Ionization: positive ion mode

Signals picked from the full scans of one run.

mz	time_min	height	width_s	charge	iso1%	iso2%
541.284	2.70	2.8e3	2	2	62	-
147.091	2.71	1.9e4	4	1	11	-
330.203	2.71	6.7e3	2	-	-	-
236.067	2.71	4.9e3	3	-	-	-
207.125	2.71	4.0e3	3	-	-	-
758.772	2.71	2.7e3	2	-	-	-
229.142	2.71	2.7e3	7	-	-	-
245.914	2.71	2.4e3	3	-	-	-
438.202	2.71	2.4e3	2	-	-	-
758.976	2.71	2.9e3	2	-	-	-
759.175	2.71	2.5e3	2	-	-	-
272.936	2.72	9.5e3	2	-	-	-
273.955	2.73	8.4e3	11	-	-	-
141.000	2.73	8.2e3	16	-	-	-
257.975	2.74	7.0e3	22	-	-	-
255.010	2.74	3.5e3	23	-	-	-
255.942	2.75	1.7e4	7	-	-	-
118.122	2.75	8.7e3	62	-	-	-
415.254	2.75	7.8e3	2	-	-	-
453.213	2.75	2.6e3	2	-	-	-
300.199	2.75	2.5e3	3	-	-	-
186.035	2.76	3.0e3	111	-	-	-
245.917	2.76	2.5e3	3	-	-	-
241.973	2.76	2.5e3	3	-	-	-
343.538	2.76	2.5e3	2	-	-	-
599.394	2.76	3.1e3	2	-	-	-
525.867	2.77	4.3e3	2	-	-	-
525.662	2.77	2.9e3	2	-	-	-
657.077	2.77	2.5e3	2	-	-	-
236.999	2.78	5.6e3	3	-	-	-
144.981	2.78	2.8e3	3	-	-	-
397.229	2.78	3.1e3	2	-	-	-
544.629	2.78	2.5e3	2	3	89	-
248.220	2.78	2.5e3	1	-	-	-
442.928	2.79	2.5e3	2	-	-	-
164.143	2.79	2.4e3	3	-	-	-
245.135	2.80	5.8e3	2	-	-	-
274.965	2.80	3.3e3	3	-	-	-
195.958	2.80	2.4e3	5	-	-	-
126.994	2.81	5.3e3	2	-	-	-
154.004	2.82	4.4e3	113	-	-	-
578.308	2.82	3.3e3	2	3	116	-
144.983	2.82	2.6e3	4	-	-	-
273.095	2.83	4.9e3	3	-	-	-
282.903	2.83	4.0e3	4	-	-	-
521.783	2.83	2.9e3	2	2	52	-
195.963	2.83	2.6e3	2	-	-	-
125.037	2.83	2.4e3	52	-	-	-
481.261	2.84	1.5e4	2	1	21	-
259.150	2.84	2.3e3	6	-	-	-
229.139	2.84	3.0e3	4	-	-	-
307.480	2.85	4.1e3	3	1	29	-
245.914	2.85	2.8e3	7	-	-	-
216.083	2.85	2.5e3	3	-	-	-
235.181	2.85	2.6e3	3	-	-	-
186.031	2.85	2.5e3	6	-	-	-
203.030	2.86	2.3e3	5	-	-	-
112.977	2.86	1.7e4	255	-	-	-
272.933	2.86	1.0e4	4	-	-	-
236.070	2.86	4.6e3	15	-	-	-
163.057	2.86	3.2e3	3	-	-	-
565.607	2.87	3.3e3	3	1	33	-
274.965	2.87	3.2e3	37	-	-	-
501.607	2.87	2.7e3	2	3	77	-
469.502	2.87	2.5e3	2	2	55	-
393.451	2.88	1.2e4	2	-	-	-
393.201	2.88	1.0e4	2	2	43	-
523.935	2.88	6.7e3	2	-	-	-
524.263	2.88	4.7e3	2	-	-	-
271.916	2.88	2.6e3	19	-	-	-
360.187	2.89	3.4e3	2	3	76	-
360.526	2.89	2.9e3	2	-	-	-
539.780	2.89	2.5e3	2	2	63	-
272.936	2.89	9.8e3	3	-	-	-
139.986	2.90	5.5e3	84	-	-	-
475.323	2.90	4.4e3	2	-	-	-
229.142	2.90	2.9e3	4	-	-	-
216.086	2.90	2.7e3	9	-	-	-
278.027	2.90	3.2e3	3	-	-	-
289.927	2.90	2.7e3	17	-	-	-
282.907	2.91	3.9e3	5	-	-	-
219.896	2.91	2.4e3	19	-	-	-
520.331	2.91	1.6e4	2	-	-	-
525.288	2.91	9.7e3	2	1	23	-
168.565	2.91	2.7e3	93	-	-	-
301.076	2.92	3.2e3	22	-	-	-
572.815	2.93	4.3e3	2	-	-	-
394.859	2.93	3.0e3	8	-	-	-
236.999	2.93	5.3e3	3	-	-	-
304.210	2.93	4.5e3	2	-	-	-
564.321	2.94	7.2e3	2	2	67	-
273.955	2.94	7.7e3	6	-	-	-
400.241	2.95	5.8e3	3	-	-	-
599.846	2.95	5.1e3	2	-	-	-
514.802	2.95	2.3e3	2	-	-	-
448.212	2.95	2.6e3	2	3	54	-
339.071	2.96	2.4e3	4	-	-	-
339.064	2.96	2.5e3	3	-	-	-
289.928	2.96	2.4e3	3	-	-	-
282.907	2.97	3.8e3	3	1	22	-
564.357	2.97	1.3e4	2	1	23	-
569.312	2.97	5.7e3	3	-	-	-
218.974	2.98	5.1e3	29	-	-	-
195.958	2.98	2.3e3	6	-	-	-
282.903	2.99	3.9e3	10	-	-	-
216.083	2.99	2.5e3	4	-	-	-
459.483	2.99	2.4e3	1	-	-	-
459.228	2.99	2.4e3	2	-	-	-
437.251	3.00	2.3e3	2	2	35	-
256.954	3.00	3.7e3	22	-	-	-
279.092	3.01	7.5e3	60	-	-	-
331.089	3.01	2.8e3	2	-	-	-
273.955	3.02	9.4e3	16	-	-	-
188.917	3.02	8.3e3	1	-	-	-
100.111	3.02	8.2e3	1	-	-	-
231.907	3.02	7.7e3	18	-	-	-
280.096	3.02	7.1e3	1	-	-	-
491.825	3.02	6.4e3	3	-	-	-
192.942	3.02	6.2e3	2	-	-	-
77.039	3.02	5.6e3	1	-	-	-
361.869	3.02	4.1e3	3	-	-	-
302.077	3.02	2.7e3	2	-	-	-
200.937	3.02	2.5e3	2	-	-	-
173.928	3.02	3.3e3	141	-	-	-
339.067	3.02	2.9e3	8	-	-	-
255.945	3.03	1.9e4	19	-	-	-
608.382	3.04	8.6e3	2	-	-	-
613.336	3.04	4.8e3	2	-	-	-
278.027	3.04	3.4e3	4	-	-	-
301.077	3.05	3.1e3	5	-	-	-
215.092	3.05	6.1e3	82	-	-	-
241.976	3.06	2.9e3	4	-	-	-
255.942	3.06	1.7e4	6	-	-	-
272.936	3.06	1.0e4	2	-	-	-
551.697	3.07	8.6e3	2	-	-	-
551.497	3.07	5.9e3	1	-	-	-
689.363	3.07	4.2e3	3	2	51	-
552.101	3.07	3.5e3	1	-	-	-
689.116	3.07	2.8e3	2	2	135	-
551.899	3.08	6.7e3	3	-	-	-
301.071	3.08	2.8e3	3	-	-	-
557.321	3.09	4.5e3	3	-	-	-
652.412	3.09	6.1e3	2	1	28	-
556.989	3.09	4.1e3	3	3	112	-
657.363	3.09	2.9e3	2	-	-	-
326.064	3.10	4.4e3	2	-	-	-
219.899	3.10	2.4e3	4	-	-	-
236.070	3.11	3.9e3	7	-	-	-
243.206	3.12	1.8e4	2	1	13	-
168.024	3.12	5.0e3	136	-	-	-
218.151	3.12	9.8e3	26	1	14	-
470.760	3.12	5.6e3	2	2	63	-
245.917	3.12	2.8e3	6	-	-	-
273.166	3.14	1.8e4	3	-	-	-
696.432	3.14	3.1e3	2	-	-	-
229.139	3.16	1.5e4	7	1	15	-
217.107	3.16	9.4e3	3	-	-	-
173.081	3.16	4.5e3	3	-	-	-
301.074	3.16	3.9e3	56	-	-	-
183.190	3.17	4.6e3	2	-	-	-
339.068	3.19	2.4e3	54	-	-	-
740.460	3.19	2.7e3	2	-	-	-
289.926	3.19	2.4e3	2	-	-	-
245.914	3.21	2.8e3	9	-	-	-
231.904	3.21	6.6e3	2	-	-	-
188.068	3.21	5.5e3	4	1	14	-
286.227	3.21	4.6e3	2	-	-	-
430.244	3.22	4.8e3	2	1	22	-
282.903	3.23	3.9e3	5	-	-	-
278.027	3.23	3.7e3	9	-	-	-
231.907	3.24	6.4e3	10	-	-	-
301.076	3.24	3.1e3	3	-	-	-
219.896	3.24	2.8e3	8	-	-	-
267.156	3.25	2.4e3	2	-	-	-
236.073	3.25	4.1e3	2	-	-	-
289.927	3.25	2.7e3	8	-	-	-
245.917	3.25	2.6e3	5	-	-	-
622.347	3.26	1.4e4	2	2	66	-
347.086	3.26	4.0e3	2	-	-	-
255.942	3.26	1.7e4	2	-	-	-
427.885	3.26	6.6e3	2	3	63	-
641.327	3.26	5.0e3	2	2	63	-
633.338	3.26	4.3e3	2	2	71	-
320.119	3.26	2.4e3	4	-	-	-
170.116	3.26	2.4e3	2	-	-	-
195.960	3.26	2.3e3	18	-	-	-
203.063	3.27	1.4e4	4	-	-	-
147.035	3.27	4.6e3	35	-	-	-
219.899	3.27	2.6e3	3	-	-	-
445.241	3.27	4.8e3	2	-	-	-
423.276	3.27	2.5e3	2	2	41	-
241.976	3.28	3.0e3	2	-	-	-
256.954	3.28	3.9e3	8	-	-	-
278.024	3.28	3.5e3	3	-	-	-
149.043	3.28	2.5e3	2	-	-	-
553.783	3.28	2.4e3	3	-	-	-
272.933	3.29	1.1e4	32	-	-	-
216.083	3.29	2.4e3	3	-	-	-
299.108	3.30	1.3e4	2	1	12	-
315.073	3.30	4.2e3	2	-	-	-
445.284	3.32	2.9e3	2	-	-	-
341.133	3.32	3.2e3	2	-	-	-
118.065	3.33	8.0e3	2	-	-	-
219.899	3.33	2.4e3	2	-	-	-
185.114	3.33	1.8e4	4	-	-	-
278.027	3.33	3.5e3	5	-	-	-
846.170	3.34	2.9e3	5	-	-	-
156.984	3.34	2.3e3	56	-	-	-
257.975	3.34	5.6e3	15	1	25	-
218.974	3.34	4.9e3	3	-	-	-
769.158	3.35	5.4e3	3	-	-	-
467.301	3.35	3.2e3	2	2	46	-
255.945	3.35	1.7e4	4	-	-	-
769.247	3.35	4.8e3	5	-	-	-
274.968	3.35	2.6e3	4	-	-	-
279.096	3.36	8.1e3	4	-	-	-
241.976	3.36	2.9e3	2	-	-	-
245.917	3.36	2.7e3	4	-	-	-
536.278	3.36	2.4e3	2	2	68	-
769.423	3.36	3.1e3	2	-	-	-
399.773	3.36	2.4e3	3	-	-	-
257.135	3.37	5.0e3	3	-	-	-
760.591	3.37	4.1e3	4	-	-	-
341.133	3.38	4.3e3	3	1	31	-
324.175	3.38	2.6e3	2	-	-	-
216.086	3.38	2.4e3	2	-	-	-
278.024	3.39	3.3e3	1	-	-	-
274.198	3.39	3.2e3	2	-	-	-
830.460	3.40	2.8e3	2	-	-	-
236.070	3.41	3.4e3	2	-	-	-
289.927	3.41	2.5e3	8	-	-	-
268.087	3.41	3.5e3	2	-	-	-
511.328	3.42	3.5e3	2	2	47	-
256.954	3.43	3.7e3	4	-	-	-
255.942	3.43	1.7e4	1	-	-	-
207.124	3.44	3.4e3	2	-	-	-
236.999	3.45	6.0e3	28	-	-	-
533.338	3.45	3.5e3	2	-	-	-
255.945	3.45	1.8e4	5	-	-	-
115.959	3.46	3.6e3	65	-	-	-
257.979	3.47	5.7e3	5	-	-	-
278.027	3.47	3.8e3	6	-	-	-
245.914	3.47	2.7e3	6	-	-	-
555.350	3.47	3.2e3	2	2	62	-
169.976	3.47	2.6e3	101	-	-	-
761.594	3.47	2.4e3	2	-	-	-
167.548	3.48	5.7e3	141	-	-	-
218.974	3.48	4.7e3	38	-	-	-
304.247	3.48	1.3e4	2	-	-	-
229.139	3.48	5.7e3	21	1	19	-
282.903	3.49	4.0e3	3	-	-	-
371.268	3.49	3.3e3	2	-	-	-
274.968	3.49	2.8e3	7	-	-	-
216.086	3.49	2.6e3	4	-	-	-
278.024	3.50	3.4e3	3	-	-	-
219.896	3.50	2.8e3	15	-	-	-
331.207	3.50	1.1e4	4	1	16	-
309.115	3.50	2.5e3	2	-	-	-
98.984	3.51	4.0e3	2	-	-	-
88.951	3.52	1.8e4	1	-	-	-
316.054	3.52	1.7e4	1	1	13	-
188.919	3.52	1.2e4	1	-	-	-
318.878	3.52	1.2e4	1	-	-	-
101.949	3.52	8.9e3	87	-	-	-
100.111	3.52	8.0e3	1	-	-	-
231.907	3.52	8.0e3	33	-	-	-
280.097	3.52	7.9e3	1	-	-	-
273.954	3.52	6.8e3	32	-	-	-
77.039	3.52	4.9e3	2	-	-	-
216.951	3.52	3.6e3	34	-	-	-
165.980	3.52	2.6e3	1	-	-	-
279.911	3.52	2.5e3	10	-	-	-
272.933	3.52	1.1e4	9	-	-	-
239.966	3.52	1.0e4	162	1	20	-
123.040	3.53	1.6e4	300	-	-	-
199.187	3.53	4.9e3	193	-	-	-
599.380	3.53	3.0e3	2	-	-	-
260.925	3.53	2.4e3	7	-	-	-
171.148	3.54	9.6e3	2	1	10	-
151.034	3.54	7.2e3	33	-	-	-
193.129	3.54	2.5e3	2	-	-	-
621.394	3.55	3.3e3	2	-	-	-
174.185	3.55	2.4e3	2	-	-	-
219.899	3.56	2.9e3	7	-	-	-
104.008	3.56	3.4e3	127	-	-	-
278.027	3.57	3.5e3	4	-	-	-
245.917	3.57	2.6e3	2	-	-	-
643.405	3.57	2.5e3	2	-	-	-
218.151	3.58	8.3e3	33	1	14	-
209.204	3.58	2.4e3	3	-	-	-
703.575	3.59	5.0e3	11	-	-	-
371.268	3.59	3.9e3	2	-	-	-
289.927	3.59	2.6e3	24	-	-	-
129.978	3.60	4.8e3	141	-	-	-
256.954	3.60	4.0e3	33	-	-	-
371.263	3.60	4.0e3	19	-	-	-
56.966	3.60	3.6e3	127	-	-	-
476.908	3.60	3.0e3	2	3	73	-
665.417	3.60	2.5e3	2	-	-	-
236.168	3.61	6.3e3	8	-	-	-
204.888	3.61	2.4e3	76	-	-	-
217.104	3.62	9.2e3	3	-	-	-
295.049	3.62	5.4e3	2	-	-	-
249.918	3.62	2.8e3	71	-	-	-
704.576	3.62	2.3e3	18	-	-	-
149.058	3.62	1.4e4	2	1	11	-
186.220	3.62	2.7e3	2	-	-	-
105.033	3.62	2.5e3	2	-	-	-
199.129	3.63	8.1e3	2	-	-	-
272.936	3.63	1.0e4	7	-	-	-
312.152	3.63	5.7e3	2	-	-	-
245.914	3.64	2.6e3	6	-	-	-
736.655	3.65	2.7e3	2	-	-	-
234.203	3.65	4.7e3	2	-	-	-
216.083	3.65	2.5e3	3	-	-	-
236.073	3.66	3.1e3	4	-	-	-
241.979	3.66	2.8e3	2	-	-	-
784.588	3.66	2.5e3	3	-	-	-
279.092	3.67	8.0e3	22	-	-	-
274.965	3.67	2.7e3	10	-	-	-
733.556	3.67	2.6e3	6	-	-	-
82.014	3.68	7.0e3	138	-	-	-
245.914	3.68	2.8e3	4	-	-	-
409.107	3.68	2.4e3	3	-	-	-
733.561	3.70	2.9e3	2	-	-	-
537.676	3.72	2.4e3	2	-	-	-
184.002	3.72	1.8e4	261	-	-	-
73.532	3.72	4.7e3	107	-	-	-
236.070	3.72	3.0e3	15	-	-	-
236.999	3.73	6.0e3	18	-	-	-
278.027	3.73	3.6e3	10	-	-	-
241.979	3.74	2.6e3	3	-	-	-
568.682	3.75	2.8e3	1	-	-	-
567.363	3.75	2.3e3	2	3	56	-
255.942	3.76	1.6e4	3	-	-	-
282.903	3.76	3.9e3	8	-	-	-
264.121	3.76	3.7e3	2	-	-	-
581.703	3.77	3.1e3	2	-	-	-
125.037	3.77	2.6e3	71	-	-	-
241.976	3.78	2.9e3	2	-	-	-
274.965	3.78	2.7e3	13	-	-	-
144.982	3.78	3.5e3	59	-	-	-
596.378	3.78	2.7e3	2	3	84	-
257.979	3.79	5.0e3	2	-	-	-
219.896	3.79	2.8e3	2	-	-	-
788.609	3.79	2.3e3	4	-	-	-
385.146	3.79	8.6e3	2	-	-	-
611.052	3.80	2.6e3	2	3	83	-
278.024	3.81	3.2e3	4	-	-	-
216.086	3.81	2.5e3	8	-	-	-
440.259	3.82	2.3e3	4	-	-	-
204.173	3.82	6.1e3	2	-	-	-
385.754	3.83	4.1e3	23	2	49	-
219.899	3.83	3.2e3	11	-	-	-
732.551	3.83	1.0e4	25	-	-	-
257.975	3.83	4.8e3	1	1	24	-
385.758	3.83	4.0e3	6	2	51	-
245.917	3.83	2.6e3	9	-	-	-
315.177	3.84	4.9e3	3	-	-	-
229.142	3.84	3.3e3	2	-	-	-
216.083	3.84	2.3e3	6	-	-	-
98.961	3.84	2.3e3	32	-	-	-
156.984	3.84	2.3e3	16	-	-	-
758.568	3.85	1.4e4	24	1	42	-
733.552	3.85	4.2e3	10	-	-	-
389.248	3.86	2.8e3	5	-	-	-
398.761	3.86	5.7e3	27	-	-	-
754.514	3.86	4.3e3	2	1	53	-
126.989	3.87	5.6e3	6	-	-	-
229.139	3.87	3.3e3	3	-	-	-
400.274	3.87	4.2e3	6	-	-	-
783.561	3.87	2.5e3	3	-	-	-
90.526	3.88	5.3e3	113	-	-	-
399.262	3.88	3.1e3	15	-	-	-
237.002	3.88	5.4e3	3	-	-	-
245.914	3.89	2.6e3	11	-	-	-
255.010	3.89	3.7e3	34	-	-	-
716.514	3.89	2.5e3	8	-	-	-
703.571	3.89	2.3e3	8	-	-	-
784.582	3.90	5.8e3	21	-	-	-
733.555	3.90	3.7e3	7	-	-	-
219.896	3.90	3.3e3	6	-	-	-
282.903	3.90	3.8e3	6	-	-	-
783.570	3.91	2.6e3	3	-	-	-
478.327	3.91	4.8e3	26	1	32	-
573.117	3.92	2.9e3	1	-	-	-
411.768	3.92	2.6e3	14	-	-	-
61.008	3.93	6.5e3	83	-	-	-
249.918	3.93	2.8e3	71	-	-	-
229.139	3.94	3.2e3	2	-	-	-
762.591	3.94	2.9e3	6	-	-	-
585.359	3.94	2.8e3	1	-	-	-
584.122	3.94	2.6e3	1	-	-	-
724.526	3.94	2.4e3	10	-	-	-
399.769	3.94	1.1e4	24	1	14	-
595.130	3.94	3.0e3	2	-	-	-
219.899	3.94	3.0e3	3	-	-	-
596.368	3.94	3.0e3	2	-	-	-
257.979	3.95	4.6e3	2	-	-	-
411.773	3.95	2.8e3	2	-	-	-
